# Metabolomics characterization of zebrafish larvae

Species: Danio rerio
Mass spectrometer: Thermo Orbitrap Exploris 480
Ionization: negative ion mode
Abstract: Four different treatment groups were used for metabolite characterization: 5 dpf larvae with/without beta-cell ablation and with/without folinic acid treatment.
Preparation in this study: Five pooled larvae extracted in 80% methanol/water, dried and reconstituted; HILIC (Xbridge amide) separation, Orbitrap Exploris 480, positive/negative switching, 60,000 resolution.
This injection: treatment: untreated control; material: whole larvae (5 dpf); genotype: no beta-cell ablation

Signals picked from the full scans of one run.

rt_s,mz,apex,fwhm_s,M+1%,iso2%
638,249.100,6.4e4,8,-,-
638,165.040,6.3e4,51,-,-
638,426.022,5.5e4,38,-,-
638,179.038,3.0e5,68,-,-
638,131.083,1.6e5,21,-,-
638,505.988,1.2e5,46,-,-
638,119.017,1.2e5,38,-,-
638,156.001,1.1e5,93,-,-
638,99.006,1.0e5,83,-,-
638,121.016,6.5e4,63,-,-
638,213.086,6.2e4,10,-,-
639,124.002,3.2e5,7,-,-
639,265.075,2.0e5,49,-,-
639,174.954,1.1e5,72,-,-
640,174.947,1.6e5,42,-,-
640,103.015,1.3e5,33,-,-
640,93.009,6.6e4,11,-,-
640,196.994,3.9e5,46,-,-
640,117.046,1.5e5,4,17,-
640,102.020,9.8e4,70,-,-
641,112.986,4.1e5,8,-,-
641,96.976,5.8e4,64,-,-
642,85.004,6.4e5,6,-,-
643,94.981,2.1e5,5,-,-
643,271.999,5.7e4,16,-,-
643,147.030,1.1e5,46,-,-
643,179.056,1.1e5,34,-,-
643,221.031,7.0e4,33,-,-
644,112.052,1.4e5,147,-,-
645,121.029,3.9e5,22,-,-
645,120.032,2.1e5,13,-,-
645,117.046,1.3e5,7,-,-
645,126.965,3.0e5,175,-,-
645,243.062,1.2e5,46,17,-
646,133.014,5.1e5,38,-,-
646,116.929,4.8e5,8,-,-
646,191.020,4.1e5,42,-,-
646,124.002,2.8e5,3,-,-
646,183.113,2.7e5,13,-,-
646,187.120,1.6e5,11,-,-
646,173.958,1.6e5,62,-,-
646,156.997,1.4e5,108,-,-
646,255.108,9.8e4,11,-,-
646,196.054,7.8e4,40,-,-
646,99.009,7.8e4,43,-,-
647,112.986,3.9e5,11,-,-
647,157.123,7.1e4,146,-,-
648,137.028,1.6e5,35,-,-
648,165.023,6.1e4,38,-,-
650,85.005,4.9e5,4,-,-
652,154.947,1.7e5,58,-,-
654,218.964,9.1e4,68,-,-
654,116.929,6.0e5,8,-,-
654,112.986,3.8e5,5,-,-
654,232.979,2.9e5,72,-,-
654,166.984,2.2e5,76,-,-
654,227.005,1.4e5,49,-,-
654,78.959,7.7e4,41,-,-
655,232.925,2.0e5,67,-,-
656,140.986,2.7e5,145,-,-
656,74.025,8.2e4,145,-,-
657,101.024,1.9e5,25,-,-
657,117.046,1.4e5,80,-,-
657,129.056,1.0e5,33,-,-
657,143.071,6.9e4,146,-,-
657,129.019,5.6e4,47,-,-
657,89.024,1.5e5,25,-,-
657,115.040,1.5e5,52,-,-
657,87.009,1.0e5,146,-,-
659,96.970,6.5e5,5,-,-
661,279.039,6.2e4,92,-,-
662,182.032,6.7e4,46,-,-
662,112.986,3.7e5,6,-,-
663,124.002,2.1e5,4,-,-
663,226.996,7.3e4,60,-,-
663,286.912,5.8e4,77,-,-
664,71.014,5.6e4,113,-,-
667,117.929,9.2e4,33,-,-
667,210.932,9.5e4,92,-,-
667,250.982,7.3e4,57,-,-
668,89.024,1.6e5,63,-,-
668,97.041,9.2e4,134,-,-
668,130.087,5.6e4,84,-,-
672,96.970,6.4e5,29,-,-
672,208.935,2.2e5,88,-,-
672,101.024,1.7e5,14,-,-
673,112.986,3.8e5,15,-,-
673,350.861,7.0e4,74,-,-
675,103.015,1.1e5,92,-,-
675,196.073,8.1e4,4,-,-
676,162.982,7.5e4,145,-,-
676,114.020,5.6e4,129,-,-
677,272.883,4.8e5,82,-,-
677,120.032,2.0e5,5,-,-
679,185.028,4.4e5,86,-,-
680,195.906,3.8e5,88,-,-
681,102.020,8.5e4,14,-,-
682,120.032,1.8e5,4,-,-
688,114.934,5.7e4,65,-,-
690,112.986,3.8e5,18,-,-
691,171.103,9.3e4,146,-,-
693,120.032,2.1e5,24,-,-
695,112.986,3.6e5,7,-,-
696,96.970,5.0e5,23,-,-
700,157.087,1.0e5,145,-,-
701,112.986,3.8e5,25,-,-
701,283.264,1.1e5,146,-,-
701,274.880,7.1e4,64,-,-
705,94.981,1.6e5,7,-,-
706,101.024,1.6e5,22,-,-
706,117.929,1.1e5,53,-,-
707,182.989,1.4e5,90,-,-
709,121.029,3.6e5,11,-,-
711,314.930,1.0e5,90,-,-
711,237.952,8.3e4,92,-,-
712,255.233,2.5e5,146,-,-
712,196.903,1.3e5,77,-,-
712,103.042,6.1e4,11,-,-
714,126.965,2.4e5,41,-,-
714,120.032,2.2e5,8,-,-
714,227.202,5.8e4,83,-,-
714,273.883,9.9e4,82,-,-
716,91.004,1.0e5,92,-,-
716,161.046,9.0e4,175,-,-
717,236.953,5.2e5,92,-,-
717,94.981,1.6e5,33,-,-
717,103.043,6.5e4,8,-,-
717,121.016,6.4e4,53,-,-
718,192.911,1.3e5,79,-,-
719,85.004,5.5e5,9,-,-
719,134.895,6.5e4,54,-,-
721,104.043,2.0e5,89,-,-
721,105.019,1.3e5,116,-,-
721,129.056,9.0e4,111,-,-
723,102.020,9.8e4,61,-,-
725,96.970,4.9e5,7,-,-
725,124.002,2.2e5,4,-,-
725,133.014,2.1e5,47,-,-
725,223.020,1.1e5,145,-,-
727,98.972,8.2e4,97,-,-
728,112.986,3.3e5,7,-,-
731,96.970,5.3e5,6,-,-
731,120.032,2.2e5,16,-,-
732,99.009,5.9e4,58,-,-
733,104.043,2.2e5,13,-,-
734,215.960,7.4e4,52,-,-
734,127.001,5.7e5,145,-,-
734,85.004,5.0e5,35,-,-
734,112.986,3.2e5,10,-,-
735,89.024,1.6e5,13,-,-
735,185.043,8.4e4,48,-,-
736,116.929,4.3e5,7,-,-
736,143.916,3.0e5,28,-,-
736,142.020,9.9e4,145,-,-
737,101.024,1.8e5,38,-,-
737,115.040,1.5e5,81,-,-
741,176.936,2.5e5,55,-,-
742,78.959,5.9e4,25,-,-
742,120.032,2.3e5,37,-,-
745,174.992,6.0e4,69,-,-
748,112.986,3.0e5,9,-,-
750,218.006,9.5e4,52,-,-
751,89.024,1.6e5,45,-,-
751,161.894,1.4e5,43,-,-
751,121.016,6.4e4,43,-,-
751,102.020,6.3e4,35,-,-
752,91.004,1.0e5,53,-,-
752,318.848,7.9e4,40,-,-
752,316.848,6.0e4,39,-,-
753,112.986,2.9e5,7,-,-
756,164.895,1.5e5,42,-,-
756,237.871,6.4e5,40,-,-
756,159.894,2.7e5,40,-,-
756,315.849,5.8e4,36,-,-
757,236.870,4.3e5,41,-,-
759,158.893,1.5e5,43,-,-
759,85.004,5.0e5,7,-,-
759,96.970,4.2e5,6,-,-
759,162.893,3.7e5,42,-,-
760,234.872,6.0e5,41,-,-
760,239.871,4.0e5,41,-,-
760,202.987,3.4e5,55,-,-
760,156.895,2.4e5,43,-,-
762,169.995,1.4e5,49,-,-
762,105.019,1.2e5,30,-,-
763,117.046,1.2e5,52,-,-
767,242.873,4.1e5,40,-,-
767,203.023,3.0e5,40,10,-
767,160.893,2.6e5,41,-,-
767,283.029,1.0e5,34,-,-
769,195.906,4.3e5,24,-,-
769,112.986,3.2e5,18,-,-
770,196.903,1.2e5,26,-,-
771,85.004,3.0e5,7,-,-
771,101.024,1.7e5,24,-,-
772,121.029,3.5e5,28,-,-
772,83.025,1.2e5,106,-,-
772,172.994,7.0e4,41,-,-
772,111.020,5.8e4,15,-,-
773,232.975,1.4e5,10,-,-
